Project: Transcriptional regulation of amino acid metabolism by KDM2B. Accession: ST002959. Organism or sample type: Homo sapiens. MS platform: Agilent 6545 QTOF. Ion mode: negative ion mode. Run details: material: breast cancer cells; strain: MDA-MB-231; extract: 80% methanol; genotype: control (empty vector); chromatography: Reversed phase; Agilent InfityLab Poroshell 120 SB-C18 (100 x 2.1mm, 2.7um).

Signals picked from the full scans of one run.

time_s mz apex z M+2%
1122 219.028 4.8e6 - -
1122 248.024 1.7e6 - -
1122 275.058 1.3e6 - -
1122 231.050 1.2e6 - -
1122 104.019 1.1e6 - -
1122 234.045 9.3e5 - -
1122 320.061 6.8e5 - -
1122 191.034 6.0e5 - -
1122 150.025 4.8e5 - -
1122 188.039 4.2e5 - -
1122 321.057 4.0e5 - -
1123 205.013 8.1e6 1 -
1123 204.017 5.7e6 - -
1123 203.020 1.5e6 - -
1123 159.007 1.4e6 - -
1123 221.025 1.1e6 - -
1123 158.011 9.7e5 - -
1123 190.038 4.5e5 - -
1124 174.023 6.7e5 - -
1124 247.028 6.2e5 - -
1124 131.012 5.5e5 - -
1124 130.016 4.1e5 - -
1128 263.034 2.9e6 - -
1128 217.034 2.4e6 - -
1128 306.045 1.2e6 - -
1128 260.046 7.9e5 - -
1128 307.041 7.6e5 - -
1129 262.038 4.2e6 - -
1129 261.042 2.6e6 - -
1129 220.029 1.0e6 - -
1129 305.049 9.0e5 - -
1129 216.038 5.3e5 - -
1130 179.014 4.6e5 - -
1143 146.937 6.5e5 - -
1145 190.928 1.2e6 - -
1186 96.959 2.7e6 - -
